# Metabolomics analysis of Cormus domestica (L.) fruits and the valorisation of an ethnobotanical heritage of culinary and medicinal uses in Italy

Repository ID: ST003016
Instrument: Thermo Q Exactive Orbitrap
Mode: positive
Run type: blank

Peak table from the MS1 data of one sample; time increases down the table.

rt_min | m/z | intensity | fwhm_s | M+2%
9.21 | 149.0182 | 4.5e5 | 5 | -
9.21 | 337.1983 | 3.5e5 | 5 | -
9.22 | 186.1851 | 2.6e5 | 3 | -
9.23 | 267.1565 | 1.7e6 | 3 | -
9.23 | 292.2246 | 2.8e5 | 2 | -
9.23 | 287.1980 | 1.6e6 | 3 | -
9.23 | 255.1351 | 3.4e5 | 3 | -
9.24 | 265.2160 | 6.7e5 | 3 | -
9.24 | 115.0388 | 3.1e5 | 15 | -
9.24 | 223.1667 | 2.9e5 | 6 | -
9.25 | 301.1773 | 1.1e6 | 3 | -
9.25 | 119.0854 | 8.4e5 | 3 | -
9.25 | 261.1247 | 7.7e5 | 3 | -
9.25 | 383.2765 | 6.1e5 | 3 | -
9.25 | 337.2347 | 3.0e5 | 8 | -
9.25 | 378.3212 | 1.2e6 | 3 | -
9.25 | 281.1722 | 1.1e6 | 4 | -
9.25 | 273.2058 | 3.8e5 | 3 | -
9.25 | 259.1903 | 3.8e5 | 3 | -
9.26 | 294.2403 | 4.9e5 | 4 | -
9.26 | 381.2508 | 4.1e5 | 3 | -
9.26 | 240.2318 | 3.9e5 | 3 | -
9.26 | 321.2036 | 2.6e5 | 64 | -
9.27 | 207.1742 | 3.5e5 | 22 | -
9.27 | 149.0187 | 3.8e5 | 2 | -
9.29 | 219.1741 | 9.8e5 | 4 | -
9.29 | 311.2194 | 5.0e5 | 4 | -
9.30 | 267.1565 | 2.0e6 | 3 | -
9.30 | 245.1746 | 4.2e5 | 3 | -
9.30 | 371.2766 | 3.2e5 | 18 | -
9.30 | 286.3103 | 5.6e5 | 3 | -
9.31 | 191.0854 | 2.7e5 | 1 | -
9.31 | 271.2266 | 4.2e5 | 5 | -
9.31 | 292.2246 | 3.4e5 | 2 | -
9.31 | 181.1585 | 2.7e5 | 3 | -
9.32 | 221.1508 | 1.4e6 | 3 | -
9.32 | 459.3289 | 2.7e5 | 7 | -
9.32 | 457.2769 | 1.1e6 | 3 | -
9.32 | 279.1930 | 9.9e5 | 16 | -
9.33 | 335.2191 | 4.4e5 | 7 | -
